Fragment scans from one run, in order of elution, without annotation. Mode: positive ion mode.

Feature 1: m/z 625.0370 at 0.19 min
331.9548 : 3; 351.9595 : 2; 393.9709 : 5; 413.9766 : 3; 415.9734 : 2; 455.9877 : 3; 475.9925 : 4; 477.9886 : 7; 540.0057 : 16; 541.0088 : 4; 558.0169 : 5; 622.0283 : 100; 623.0312 : 33

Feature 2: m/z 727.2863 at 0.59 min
121.0291 : 22; 151.0404 : 15; 167.0344 : 17; 182.0488 : 13; 186.0767 : 15; 196.0620 : 12; 197.0460 : 33; 204.0870 : 24; 217.1189 : 100; 218.1258 : 17; 232.0830 : 16; 256.0790 : 21; 274.0928 : 95; 275.0957 : 19; 292.1044 : 44; 300.1557 : 13; 318.1657 : 22; 506.2422 : 32

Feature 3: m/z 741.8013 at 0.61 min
121.0289 : 18; 126.0544 : 15; 138.0568 : 21; 167.0331 : 32; 186.0782 : 15; 197.0465 : 25; 200.1405 : 23; 204.0870 : 32; 207.0984 : 14; 228.1344 : 28; 232.0818 : 13; 245.1139 : 17; 256.0811 : 16; 274.0922 : 100; 292.1035 : 34; 517.2641 : 20; 535.2703 : 52; 536.2789 : 17

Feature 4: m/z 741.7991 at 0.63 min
126.0552 : 14; 167.0334 : 33; 179.0353 : 12; 186.0777 : 14; 189.0876 : 14; 197.0452 : 25; 200.1405 : 21; 204.0872 : 17; 215.0553 : 12; 228.1341 : 18; 245.1144 : 13; 256.0793 : 18; 274.0926 : 100; 275.0937 : 14; 292.1045 : 34; 517.2601 : 13; 535.2715 : 38; 536.2729 : 12

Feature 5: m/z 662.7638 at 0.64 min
121.0286 : 22; 126.0556 : 24; 138.0547 : 11; 167.0350 : 32; 168.0676 : 11; 186.0774 : 27; 189.1248 : 24; 196.0622 : 15; 197.0459 : 28; 204.0889 : 44; 215.0561 : 14; 232.0842 : 14; 270.1437 : 13; 274.0928 : 100; 275.0991 : 19; 292.1021 : 19; 366.1387 : 13; 377.2009 : 18

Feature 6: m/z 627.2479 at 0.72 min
116.0727 : 18; 121.0273 : 28; 126.0549 : 38; 138.0565 : 32; 161.0901 : 22; 167.0343 : 51; 168.0667 : 28; 179.0334 : 23; 186.0776 : 43; 189.0865 : 24; 197.0450 : 67; 204.0877 : 61; 214.0720 : 17; 215.0557 : 30; 256.0808 : 20; 274.0932 : 100; 292.1042 : 32; 624.0342 : 33

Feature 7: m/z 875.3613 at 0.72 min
126.0545 : 16; 138.0569 : 24; 144.0654 : 19; 168.0659 : 19; 179.0337 : 12; 186.0768 : 45; 196.0662 : 11; 201.1254 : 13; 204.0857 : 100; 205.0880 : 18; 219.1346 : 87; 220.1351 : 13; 274.0919 : 61; 292.1034 : 12; 366.1388 : 36; 422.2137 : 23; 423.2192 : 17; 657.2369 : 13

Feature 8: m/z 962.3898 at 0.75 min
126.0561 : 26; 138.0542 : 12; 144.0674 : 10; 168.0669 : 21; 186.0773 : 61; 189.0869 : 8; 204.0873 : 100; 205.0928 : 8; 274.0925 : 48; 275.0966 : 12; 288.1535 : 8; 292.1024 : 34; 306.1680 : 13; 366.1381 : 31; 367.1469 : 9; 495.1818 : 18; 509.2432 : 12; 657.2340 : 20

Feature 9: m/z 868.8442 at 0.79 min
121.0274 : 11; 167.0341 : 15; 186.0762 : 13; 197.0462 : 19; 204.0862 : 17; 214.0708 : 12; 217.1181 : 15; 256.0815 : 11; 274.0916 : 100; 275.0978 : 18; 292.1023 : 33; 293.1057 : 16; 555.2389 : 26; 573.2525 : 27; 603.3013 : 15; 622.0245 : 12; 789.3569 : 32; 790.3637 : 13

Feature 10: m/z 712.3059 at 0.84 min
121.0280 : 15; 151.0394 : 10; 167.0346 : 25; 175.1192 : 10; 179.0353 : 15; 186.0762 : 10; 196.0611 : 10; 197.0451 : 26; 204.0864 : 12; 214.0734 : 11; 232.0813 : 13; 256.0804 : 11; 274.0923 : 100; 292.1029 : 33; 476.2820 : 45; 477.2867 : 10; 679.3623 : 64; 680.3632 : 24

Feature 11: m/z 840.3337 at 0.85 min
126.0546 : 12; 167.0349 : 22; 171.0772 : 10; 179.0361 : 12; 197.0468 : 26; 204.0875 : 25; 215.0553 : 11; 217.1198 : 22; 256.0810 : 11; 274.0920 : 100; 275.0952 : 19; 292.1031 : 33; 310.1406 : 13; 480.2113 : 21; 498.2186 : 17; 516.2234 : 16; 732.3403 : 48; 733.3416 : 17

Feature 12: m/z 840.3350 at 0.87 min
138.0549 : 14; 167.0351 : 32; 168.0674 : 11; 197.0459 : 24; 204.0879 : 28; 215.0579 : 14; 217.1187 : 36; 274.0928 : 100; 275.0911 : 12; 292.1052 : 23; 293.1032 : 12; 310.1411 : 12; 481.2097 : 12; 498.2195 : 15; 499.2233 : 11; 516.2327 : 22; 732.3376 : 53; 733.3428 : 16

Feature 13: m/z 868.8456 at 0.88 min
167.0352 : 8; 168.0656 : 13; 179.0354 : 10; 186.0749 : 9; 197.0445 : 21; 204.0898 : 11; 217.1212 : 14; 256.0829 : 9; 274.0921 : 100; 275.0958 : 13; 292.1021 : 37; 385.1736 : 9; 555.2441 : 18; 573.2527 : 22; 603.2951 : 19; 622.0220 : 9; 789.3607 : 29; 790.3610 : 8

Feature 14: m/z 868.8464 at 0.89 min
138.0560 : 10; 167.0352 : 26; 179.0368 : 14; 186.0769 : 12; 197.0451 : 25; 204.0883 : 22; 215.0543 : 10; 217.1178 : 22; 256.0824 : 13; 274.0926 : 100; 275.0975 : 19; 292.1017 : 34; 369.1801 : 11; 555.2406 : 26; 573.2506 : 34; 603.2958 : 18; 789.3620 : 27; 790.3628 : 12

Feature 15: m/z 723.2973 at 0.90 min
121.0292 : 45; 126.0553 : 43; 138.0549 : 38; 144.0639 : 19; 167.0348 : 20; 168.0647 : 25; 186.0753 : 26; 197.0467 : 33; 204.0865 : 28; 215.0592 : 23; 217.1197 : 29; 232.0815 : 37; 274.0915 : 100; 292.1020 : 35; 369.1764 : 39; 555.2397 : 45; 573.2515 : 24; 603.3012 : 38

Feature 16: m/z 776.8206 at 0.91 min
167.0366 : 32; 186.0761 : 23; 197.0431 : 26; 204.0879 : 28; 214.0736 : 19; 229.1208 : 20; 238.0714 : 19; 256.0834 : 24; 274.0926 : 100; 275.0975 : 19; 292.1032 : 38; 377.1995 : 19; 381.1754 : 23; 399.1858 : 23; 417.1926 : 23; 498.2516 : 25; 516.2609 : 39; 605.3096 : 47

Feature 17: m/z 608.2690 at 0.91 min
126.0545 : 41; 151.0405 : 25; 167.0332 : 46; 168.0676 : 23; 179.0333 : 23; 186.0756 : 40; 196.0611 : 30; 197.0459 : 34; 197.1304 : 27; 214.0732 : 35; 230.1171 : 33; 256.0853 : 27; 274.0920 : 100; 310.1460 : 23; 325.1844 : 34; 426.2336 : 43; 444.2442 : 78; 541.2961 : 33

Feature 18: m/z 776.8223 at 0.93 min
138.0555 : 18; 167.0367 : 32; 179.0340 : 16; 196.0625 : 16; 197.0450 : 24; 204.0873 : 25; 215.0572 : 15; 229.1172 : 18; 270.1447 : 15; 274.0930 : 100; 275.0967 : 15; 292.1030 : 28; 399.1914 : 41; 417.1954 : 15; 498.2536 : 17; 516.2664 : 22; 605.3129 : 32; 606.3130 : 17

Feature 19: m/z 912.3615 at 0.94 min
167.0349 : 10; 179.0335 : 9; 186.0766 : 10; 197.0450 : 17; 204.0868 : 9; 217.1175 : 11; 232.0817 : 8; 256.0833 : 12; 274.0925 : 100; 275.0956 : 16; 292.1037 : 41; 603.2965 : 10; 642.2719 : 15; 660.2820 : 20; 661.2858 : 14; 876.3963 : 36; 877.3946 : 14; 878.3909 : 7

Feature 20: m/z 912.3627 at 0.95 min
167.0350 : 25; 179.0346 : 8; 186.0766 : 10; 197.0455 : 13; 204.0877 : 15; 214.0730 : 8; 215.0583 : 7; 217.1189 : 9; 256.0833 : 11; 274.0926 : 100; 275.0978 : 13; 292.1021 : 37; 603.2961 : 8; 642.2731 : 13; 660.2824 : 33; 661.2855 : 9; 876.3956 : 28; 877.3936 : 10

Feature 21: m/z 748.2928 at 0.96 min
121.0293 : 30; 167.0370 : 20; 179.0368 : 21; 186.0745 : 40; 197.0459 : 33; 201.1266 : 18; 204.0861 : 34; 214.0763 : 22; 217.0853 : 21; 256.0841 : 27; 274.0939 : 100; 292.1017 : 32; 300.1186 : 43; 316.1027 : 53; 317.1089 : 19; 399.1859 : 31; 417.2002 : 28; 506.2405 : 40

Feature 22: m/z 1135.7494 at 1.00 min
138.0547 : 17; 167.0338 : 24; 168.0653 : 39; 186.0740 : 15; 197.0442 : 32; 204.0864 : 91; 205.0874 : 12; 274.0941 : 100; 275.0992 : 14; 292.1025 : 59; 293.1106 : 16; 294.1087 : 12; 366.1406 : 82; 528.1901 : 13; 657.2319 : 32; 658.2300 : 11; 857.3191 : 13; 1077.4209 : 12

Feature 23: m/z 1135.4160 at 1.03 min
138.0536 : 29; 167.0342 : 16; 168.0655 : 40; 186.0768 : 24; 197.0429 : 15; 204.0877 : 71; 256.0822 : 15; 274.0912 : 100; 275.0966 : 14; 292.1020 : 48; 293.1042 : 13; 366.1390 : 50; 367.1435 : 15; 605.3107 : 9; 657.2382 : 13; 658.2355 : 12; 857.3214 : 9; 1077.4172 : 9

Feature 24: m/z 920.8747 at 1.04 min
121.0293 : 9; 167.0342 : 12; 168.0662 : 10; 197.0450 : 23; 215.0558 : 8; 232.0817 : 10; 256.0822 : 13; 274.0925 : 100; 275.0963 : 22; 292.1020 : 45; 293.1069 : 9; 435.2078 : 9; 603.3057 : 12; 624.2589 : 8; 642.2697 : 14; 660.2859 : 24; 876.3895 : 30; 877.3973 : 9

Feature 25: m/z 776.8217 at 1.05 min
121.0285 : 14; 126.0550 : 9; 167.0345 : 26; 179.0350 : 9; 186.0766 : 11; 197.0450 : 19; 204.0881 : 15; 229.1198 : 14; 256.0828 : 10; 274.0926 : 100; 275.0962 : 12; 292.1028 : 22; 399.1876 : 17; 417.1983 : 10; 498.2552 : 12; 516.2647 : 20; 605.3130 : 27; 606.3134 : 9

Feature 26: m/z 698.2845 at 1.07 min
121.0281 : 14; 167.0344 : 31; 168.0375 : 14; 179.0345 : 14; 186.0755 : 14; 187.1435 : 14; 197.0446 : 46; 204.0865 : 33; 216.0987 : 18; 217.0819 : 13; 232.0801 : 15; 234.1087 : 43; 274.0933 : 100; 275.0952 : 19; 292.1031 : 45; 366.1403 : 14; 448.2377 : 24; 495.1867 : 26

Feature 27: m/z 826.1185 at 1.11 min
121.0256 : 2; 138.0555 : 3; 144.0655 : 3; 146.0589 : 7; 167.0436 : 2; 188.0721 : 47; 189.0742 : 5; 204.0857 : 5; 205.0955 : 8; 206.1003 : 3; 209.0707 : 3; 224.0252 : 3; 274.0904 : 4; 621.9341 : 4; 622.0276 : 100; 622.9686 : 3; 623.0341 : 16; 624.0383 : 3

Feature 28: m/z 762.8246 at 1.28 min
121.0287 : 16; 126.0543 : 20; 167.0349 : 20; 173.0945 : 13; 179.0329 : 15; 182.0479 : 12; 186.0769 : 13; 188.0722 : 13; 189.0854 : 15; 197.0440 : 21; 198.0528 : 13; 204.0855 : 24; 215.0546 : 22; 256.0786 : 28; 274.0911 : 100; 442.2280 : 13; 577.3197 : 36; 578.3340 : 15

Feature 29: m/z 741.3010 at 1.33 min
92.0514 : 11; 138.0547 : 15; 145.0568 : 12; 151.0407 : 10; 167.0330 : 14; 179.0352 : 35; 197.0438 : 17; 201.1184 : 11; 204.0887 : 28; 238.0777 : 14; 274.0932 : 100; 280.1313 : 12; 292.0992 : 21; 306.1492 : 13; 495.1729 : 11; 534.2750 : 29; 535.2881 : 14; 657.2186 : 12

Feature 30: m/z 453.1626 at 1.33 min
168.0825 : 5; 171.0854 : 7; 173.1289 : 6; 256.1016 : 7; 261.0974 : 14; 262.1029 : 15; 263.1191 : 7; 267.0350 : 6; 271.0395 : 6; 277.1307 : 100; 277.3076 : 6; 278.1359 : 32; 291.0974 : 5; 334.0777 : 5; 341.2386 : 5; 344.0755 : 6; 371.0866 : 6; 380.1056 : 12

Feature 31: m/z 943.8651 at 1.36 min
123.0429 : 16; 167.0336 : 19; 175.0464 : 12; 179.0354 : 26; 186.0777 : 28; 197.0443 : 27; 204.0867 : 26; 215.0573 : 18; 256.0794 : 21; 274.0918 : 100; 292.1031 : 38; 307.1115 : 15; 324.1395 : 36; 366.1376 : 11; 719.2869 : 12; 737.3070 : 21; 939.4048 : 27; 940.3906 : 15

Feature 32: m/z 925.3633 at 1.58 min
138.0552 : 45; 186.0772 : 28; 187.0759 : 23; 189.0642 : 22; 189.0872 : 20; 204.0859 : 55; 205.0914 : 17; 274.0905 : 40; 292.1028 : 58; 306.1212 : 16; 307.1093 : 47; 324.1393 : 100; 325.1400 : 26; 368.1323 : 43; 495.1787 : 20; 499.2551 : 18; 534.2789 : 54; 535.2805 : 26

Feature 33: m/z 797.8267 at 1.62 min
121.0286 : 12; 126.0562 : 13; 167.0347 : 29; 179.0333 : 29; 186.0766 : 19; 196.0604 : 15; 197.0459 : 30; 204.0858 : 24; 229.1200 : 16; 256.0823 : 14; 274.0923 : 100; 275.0958 : 16; 292.1036 : 37; 316.1032 : 54; 399.1874 : 18; 498.2551 : 23; 516.2656 : 25; 605.3109 : 32

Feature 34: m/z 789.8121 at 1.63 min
121.0290 : 16; 138.0559 : 23; 167.0345 : 31; 178.0505 : 17; 179.0343 : 16; 197.0462 : 33; 204.0870 : 51; 214.0719 : 17; 227.1040 : 29; 232.0786 : 29; 256.0813 : 28; 274.0922 : 85; 275.0966 : 16; 292.1042 : 38; 344.1819 : 100; 431.2126 : 24; 595.2765 : 16; 631.2895 : 45

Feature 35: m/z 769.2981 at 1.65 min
167.0341 : 21; 179.0342 : 61; 186.0790 : 25; 196.0637 : 22; 197.0465 : 34; 201.1239 : 19; 204.0902 : 29; 256.0829 : 21; 274.0930 : 100; 275.0914 : 20; 292.1015 : 29; 300.1194 : 37; 316.1077 : 26; 318.1313 : 22; 358.1122 : 51; 399.1871 : 21; 417.2023 : 21; 506.2428 : 50

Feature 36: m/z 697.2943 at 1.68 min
121.0285 : 15; 167.0347 : 27; 179.0352 : 12; 185.0928 : 9; 186.0768 : 16; 197.0454 : 25; 204.0873 : 22; 214.0721 : 10; 215.0561 : 11; 232.0824 : 9; 247.1125 : 21; 256.0820 : 14; 274.0929 : 100; 275.0948 : 14; 292.1028 : 23; 316.1320 : 15; 446.2607 : 11; 449.2049 : 17

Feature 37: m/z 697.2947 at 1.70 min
121.0283 : 13; 126.0547 : 17; 167.0344 : 38; 179.0354 : 14; 185.0932 : 12; 186.0767 : 23; 196.0615 : 12; 197.0453 : 23; 204.0878 : 25; 215.0564 : 14; 247.1113 : 14; 256.0826 : 12; 274.0928 : 100; 275.0953 : 14; 292.1032 : 25; 316.1345 : 18; 446.2605 : 12; 449.2043 : 14

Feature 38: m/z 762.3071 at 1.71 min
126.0552 : 20; 138.0545 : 18; 167.0344 : 27; 168.0658 : 18; 179.0347 : 38; 184.0623 : 17; 186.0771 : 25; 189.0903 : 25; 197.0465 : 33; 204.0869 : 22; 229.1186 : 25; 274.0913 : 100; 275.0956 : 19; 292.1026 : 33; 316.1041 : 43; 334.1124 : 25; 399.1848 : 17; 534.2765 : 42

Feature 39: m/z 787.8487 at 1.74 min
126.0524 : 19; 138.0546 : 28; 152.0461 : 20; 167.0367 : 17; 168.0671 : 26; 179.0339 : 25; 182.0476 : 22; 186.0792 : 24; 197.0441 : 23; 204.0868 : 32; 217.1192 : 15; 274.0924 : 100; 292.1051 : 24; 314.1734 : 17; 358.1123 : 34; 476.2604 : 29; 627.3734 : 29; 628.3748 : 25

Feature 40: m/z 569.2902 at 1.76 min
164.1087 : 20; 186.1147 : 17; 196.1341 : 56; 197.1372 : 11; 210.1126 : 10; 212.1292 : 10; 229.1556 : 8; 230.1404 : 14; 245.1863 : 17; 277.1906 : 14; 323.1963 : 100; 324.1993 : 19; 325.2130 : 10; 353.2066 : 31; 371.2183 : 32; 372.2219 : 9; 389.2278 : 8; 533.2648 : 8

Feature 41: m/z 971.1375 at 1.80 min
106.0649 : 21; 160.0435 : 13; 174.0562 : 18; 192.0488 : 19; 193.0543 : 2; 211.0724 : 3; 305.0948 : 2; 333.0917 : 3; 350.1170 : 30; 351.1189 : 6; 622.0287 : 100; 623.0311 : 14; 624.0352 : 2

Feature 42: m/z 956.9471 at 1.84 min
126.0550 : 5; 167.0348 : 13; 179.0347 : 6; 186.0770 : 12; 196.0614 : 5; 197.0448 : 12; 204.0876 : 20; 214.0713 : 4; 215.0558 : 7; 215.1401 : 9; 256.0821 : 10; 274.0928 : 100; 275.0958 : 12; 292.1029 : 36; 293.1052 : 5; 366.1401 : 4; 751.4337 : 8; 752.4382 : 5

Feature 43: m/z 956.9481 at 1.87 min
126.0555 : 7; 167.0345 : 16; 179.0339 : 7; 186.0764 : 12; 197.0453 : 11; 204.0879 : 21; 211.1446 : 4; 214.0720 : 4; 215.0563 : 7; 215.1393 : 8; 232.0827 : 5; 256.0817 : 9; 274.0926 : 100; 275.0961 : 16; 292.1031 : 27; 293.1058 : 5; 495.1835 : 5; 751.4360 : 10

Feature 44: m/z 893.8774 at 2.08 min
126.0221 : 4; 208.0657 : 4; 319.2401 : 5; 337.2523 : 22; 338.2566 : 5; 462.2666 : 100; 463.2694 : 27; 464.2674 : 9; 480.2769 : 40; 481.2796 : 9; 482.2787 : 4; 498.2863 : 24; 499.2891 : 8; 500.2883 : 2; 516.2977 : 4

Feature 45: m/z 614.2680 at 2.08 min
126.0220 : 9; 159.1172 : 3; 199.1471 : 4; 208.0634 : 7; 209.1334 : 5; 213.1647 : 4; 227.1435 : 12; 227.1797 : 4; 241.1942 : 2; 319.2420 : 13; 337.2521 : 39; 338.2556 : 11; 462.2668 : 100; 463.2692 : 32; 464.2675 : 8; 480.2761 : 16; 481.2790 : 4; 498.2862 : 5

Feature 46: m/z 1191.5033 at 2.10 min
337.2525 : 11; 462.2670 : 100; 463.2702 : 30; 464.2682 : 7; 480.2767 : 82; 481.2798 : 24; 482.2793 : 5; 498.2856 : 52; 499.2918 : 17; 500.2880 : 5; 516.2990 : 19; 517.2995 : 4; 1013.5760 : 11; 1014.5814 : 8; 1031.5872 : 14; 1032.5883 : 6; 1111.5436 : 7; 1112.5453 : 4

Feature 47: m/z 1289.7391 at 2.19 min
126.0208 : 20; 337.2534 : 15; 462.2664 : 58; 463.2713 : 20; 478.2638 : 17; 480.2775 : 100; 481.2827 : 50; 482.2836 : 17; 496.2175 : 14; 496.2715 : 87; 497.2776 : 44; 498.2831 : 37; 514.2837 : 32; 515.2903 : 15; 516.2939 : 22; 1029.5656 : 15; 1031.5873 : 14; 1032.5751 : 17

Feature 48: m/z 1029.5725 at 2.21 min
126.0213 : 7; 337.2516 : 15; 338.2560 : 5; 460.2521 : 7; 462.2675 : 100; 463.2688 : 26; 464.2692 : 8; 478.2610 : 18; 480.2762 : 88; 481.2809 : 25; 482.2797 : 6; 494.2583 : 5; 496.2705 : 23; 498.2860 : 48; 499.2890 : 16; 512.2681 : 6; 514.2763 : 7; 516.2986 : 18

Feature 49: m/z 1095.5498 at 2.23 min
320.2441 : 4; 337.2516 : 18; 338.2545 : 4; 462.2661 : 100; 463.2700 : 32; 464.2779 : 14; 465.2839 : 4; 480.2765 : 57; 481.2795 : 19; 482.2778 : 7; 498.2859 : 31; 499.2917 : 9; 500.2903 : 4; 516.2981 : 23; 518.2955 : 4; 997.5695 : 4; 1015.5926 : 4; 1095.5486 : 3

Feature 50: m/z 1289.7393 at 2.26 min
337.2509 : 14; 462.2668 : 100; 463.2701 : 28; 464.2659 : 7; 480.2778 : 71; 481.2797 : 21; 482.2806 : 6; 498.2876 : 70; 499.2896 : 21; 500.2916 : 7; 516.2975 : 32; 517.3004 : 10; 538.2814 : 4; 1013.5747 : 4; 1031.5874 : 41; 1032.5907 : 27; 1033.5911 : 13; 1034.5920 : 4

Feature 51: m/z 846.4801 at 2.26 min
205.0987 : 5; 227.1407 : 5; 267.1757 : 12; 268.1825 : 6; 319.2427 : 10; 331.1879 : 9; 333.1412 : 6; 337.2528 : 29; 338.2560 : 10; 339.2644 : 5; 352.1532 : 5; 462.2664 : 100; 463.2689 : 37; 464.2673 : 9; 480.2751 : 28; 481.2805 : 14; 498.2862 : 11; 499.2958 : 5

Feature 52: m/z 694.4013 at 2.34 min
93.0729 : 12; 120.0832 : 30; 157.0976 : 28; 169.0929 : 13; 185.0935 : 16; 186.0950 : 14; 215.1395 : 100; 230.1277 : 13; 248.1416 : 13; 302.1752 : 19; 316.1624 : 13; 347.1776 : 14; 372.1786 : 13; 389.2179 : 25; 396.1818 : 14; 403.2325 : 17; 441.2363 : 14; 542.2921 : 16

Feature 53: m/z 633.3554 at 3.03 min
85.0281 : 18; 105.0682 : 11; 119.0891 : 13; 130.0883 : 15; 131.0876 : 20; 144.1023 : 24; 147.1167 : 12; 155.0790 : 14; 157.1057 : 13; 161.1319 : 13; 169.1019 : 15; 171.1149 : 13; 242.1400 : 11; 243.1438 : 12; 274.1155 : 11; 411.2628 : 17; 455.3140 : 13; 633.3561 : 100

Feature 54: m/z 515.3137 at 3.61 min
86.0956 : 4; 104.1073 : 60; 146.9825 : 26; 162.9484 : 2; 184.0747 : 7; 216.9801 : 6; 240.0999 : 3; 313.2749 : 36; 314.2770 : 5; 334.9608 : 3; 415.2247 : 5; 459.2489 : 100; 460.2521 : 11; 478.3270 : 11; 479.3326 : 3; 515.3126 : 4

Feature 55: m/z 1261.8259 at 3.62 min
104.1070 : 100; 184.0738 : 8; 459.2491 : 17; 496.3370 : 14; 510.3564 : 21; 515.3114 : 10; 515.8176 : 8; 518.3206 : 70; 519.3256 : 22; 762.9778 : 10; 763.4781 : 12; 1010.6474 : 21; 1011.1529 : 26; 1011.6535 : 24; 1012.1522 : 8; 1013.6526 : 22; 1014.6554 : 13; 1258.8127 : 15

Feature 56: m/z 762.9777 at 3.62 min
104.1068 : 100; 105.1103 : 8; 184.0740 : 20; 198.0880 : 5; 240.0993 : 8; 313.2759 : 9; 459.2479 : 10; 460.2570 : 4; 478.3285 : 16; 479.3342 : 6; 485.7715 : 7; 496.3388 : 10; 497.3435 : 6; 515.3139 : 34; 515.8146 : 12; 516.3132 : 5; 518.3190 : 12; 762.9749 : 21

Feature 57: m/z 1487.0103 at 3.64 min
104.1069 : 8; 184.0748 : 8; 478.3297 : 3; 496.3412 : 100; 497.3444 : 22; 498.3463 : 4; 599.4398 : 3; 991.6732 : 50; 992.6761 : 23; 993.6792 : 7

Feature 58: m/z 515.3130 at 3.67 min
86.0956 : 3; 104.1073 : 53; 105.1109 : 3; 146.9828 : 28; 162.9476 : 4; 164.9924 : 3; 176.9904 : 3; 184.0734 : 6; 198.9693 : 3; 216.9788 : 6; 240.1002 : 5; 313.2742 : 31; 314.2767 : 5; 415.2211 : 5; 459.2480 : 100; 460.2526 : 9; 478.2541 : 3; 478.3286 : 8

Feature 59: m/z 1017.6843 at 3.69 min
104.1069 : 9; 184.0742 : 100; 185.0765 : 4; 459.2469 : 9; 460.2508 : 2; 478.3313 : 3; 485.2664 : 3; 496.3372 : 49; 497.3434 : 11; 498.3440 : 3; 504.3440 : 2; 518.3224 : 11; 519.3219 : 8; 522.3548 : 31; 523.3582 : 9; 524.3604 : 4; 544.3346 : 2; 1017.6830 : 10

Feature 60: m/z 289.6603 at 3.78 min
86.0948 : 20; 104.1066 : 48; 112.9912 : 27; 124.9993 : 47; 136.9280 : 24; 149.0134 : 26; 154.9414 : 21; 162.9468 : 20; 167.0243 : 27; 184.0745 : 100; 185.0765 : 16; 190.9653 : 53; 192.9570 : 22; 214.9444 : 25; 216.9786 : 46; 240.1008 : 19; 246.9913 : 17; 274.0139 : 23

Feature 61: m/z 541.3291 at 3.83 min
81.0695 : 3; 104.1062 : 22; 109.1011 : 3; 121.0991 : 3; 135.1143 : 2; 139.1134 : 2; 146.9823 : 31; 164.9935 : 3; 184.0735 : 7; 216.9787 : 2; 339.2884 : 24; 340.2917 : 3; 441.2351 : 4; 476.2258 : 3; 485.2636 : 100; 486.2648 : 8; 501.2316 : 2; 504.3511 : 2

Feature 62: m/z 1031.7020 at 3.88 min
104.1069 : 30; 184.0741 : 53; 185.0751 : 6; 485.2631 : 3; 492.3413 : 5; 504.3457 : 8; 510.3549 : 98; 511.3578 : 33; 512.3605 : 6; 518.3246 : 3; 522.3564 : 100; 523.3588 : 34; 524.3647 : 11; 536.3761 : 3; 544.3369 : 8; 545.3432 : 3; 625.4575 : 3; 1031.6993 : 26

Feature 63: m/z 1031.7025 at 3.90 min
104.1071 : 44; 184.0741 : 53; 185.0782 : 4; 485.2580 : 7; 492.3442 : 5; 504.3419 : 9; 505.3425 : 3; 510.3542 : 100; 511.3593 : 28; 512.3611 : 5; 522.3547 : 98; 523.3577 : 23; 524.3629 : 5; 532.3341 : 5; 533.3457 : 4; 544.3359 : 14; 545.3347 : 5; 1031.7012 : 19

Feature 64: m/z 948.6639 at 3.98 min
86.0917 : 4; 104.1074 : 37; 184.0735 : 4; 288.9205 : 4; 471.2875 : 6; 473.2087 : 6; 473.2625 : 53; 474.2052 : 4; 474.2632 : 10; 496.3427 : 5; 510.3477 : 4; 530.3582 : 13; 531.3553 : 5; 532.2095 : 4; 532.2498 : 8; 532.3367 : 100; 533.3404 : 27; 534.3476 : 5

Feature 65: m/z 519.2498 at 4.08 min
104.0325 : 7; 104.1063 : 27; 107.0872 : 9; 110.9754 : 7; 121.1003 : 7; 184.0748 : 100; 188.0334 : 7; 251.0662 : 7; 258.1105 : 10; 259.1190 : 7; 313.2749 : 8; 314.2768 : 11; 339.2950 : 15; 459.2477 : 20; 460.2468 : 13; 463.2633 : 12; 504.3436 : 10; 519.2453 : 10

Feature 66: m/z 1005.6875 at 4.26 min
104.1085 : 8; 137.0798 : 4; 184.0739 : 100; 185.0769 : 8; 461.2627 : 6; 462.2740 : 6; 465.2263 : 4; 487.2754 : 4; 504.2921 : 6; 506.3599 : 9; 524.3694 : 64; 525.3105 : 5; 525.3727 : 23; 526.2354 : 4; 526.2873 : 25; 527.2958 : 7; 546.3510 : 13; 946.4449 : 4

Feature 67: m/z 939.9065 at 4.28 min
100.0756 : 25; 100.1110 : 30; 101.1082 : 4; 118.0846 : 7; 144.1032 : 28; 145.1080 : 7; 165.0921 : 100; 166.0946 : 13; 205.1184 : 6; 226.9409 : 4; 283.0743 : 5; 299.1713 : 8; 329.0342 : 4; 351.2693 : 4; 451.3924 : 10; 461.2655 : 8; 546.3653 : 5; 592.2927 : 4

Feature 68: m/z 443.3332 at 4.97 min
80.9462 : 6; 85.0204 : 9; 131.0825 : 6; 135.0820 : 6; 161.1335 : 5; 187.1331 : 6; 204.9222 : 8; 243.0440 : 7; 261.1366 : 5; 315.2351 : 6; 441.2161 : 4; 443.3330 : 100

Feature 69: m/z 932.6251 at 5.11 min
104.1056 : 10; 126.0205 : 33; 191.1453 : 10; 216.9261 : 11; 233.1930 : 10; 337.2500 : 10; 355.2622 : 15; 399.3199 : 23; 450.2781 : 11; 462.2671 : 40; 463.2693 : 16; 480.2780 : 100; 481.2785 : 33; 498.2878 : 27; 500.2881 : 12; 878.5843 : 12; 896.6052 : 11; 898.5991 : 13

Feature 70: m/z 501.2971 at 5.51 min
95.0697 : 8; 175.1228 : 7; 184.0764 : 8; 216.1262 : 7; 248.0837 : 10; 258.1324 : 8; 340.2131 : 8; 349.6959 : 7; 351.1982 : 8; 365.1303 : 9; 457.1006 : 8; 499.2912 : 5; 501.2978 : 100

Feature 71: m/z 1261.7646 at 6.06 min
126.0556 : 5; 138.0551 : 5; 144.0664 : 7; 168.0657 : 6; 186.0769 : 40; 187.0807 : 3; 204.0874 : 74; 205.0907 : 9; 366.1397 : 100; 367.1434 : 14; 368.1439 : 3; 554.5112 : 3; 555.5151 : 2; 572.5220 : 7; 573.5246 : 2

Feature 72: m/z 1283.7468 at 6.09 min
144.0733 : 4; 168.0655 : 7; 186.0758 : 22; 187.0833 : 4; 204.0875 : 14; 205.0870 : 10; 366.1377 : 21; 367.1369 : 4; 368.1439 : 2; 388.0922 : 3; 573.5068 : 3; 681.4124 : 3; 918.5883 : 4; 919.6324 : 3; 1283.7479 : 100

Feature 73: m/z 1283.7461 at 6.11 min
138.0541 : 6; 144.0633 : 10; 186.0773 : 10; 204.0846 : 7; 205.0746 : 5; 216.9232 : 6; 366.1387 : 19; 367.1107 : 5; 367.1516 : 18; 368.1471 : 4; 388.1215 : 11; 425.4067 : 6; 762.0998 : 6; 918.6272 : 7; 919.6146 : 8; 1094.2069 : 7; 1283.7393 : 100

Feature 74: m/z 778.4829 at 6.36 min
100.0816 : 14; 111.1139 : 9; 118.0690 : 11; 160.0412 : 11; 161.0457 : 14; 162.0485 : 9; 165.0928 : 100; 166.0954 : 16; 174.0566 : 37; 184.0678 : 18; 192.0487 : 23; 206.0585 : 10; 242.9480 : 12; 291.2200 : 10; 319.2042 : 10; 350.1149 : 26; 520.5006 : 13; 566.6438 : 12

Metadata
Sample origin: Mus musculus
MS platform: impact
Run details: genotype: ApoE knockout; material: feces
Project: ApoE-Knockout Mice Hypoxia Antibiotics
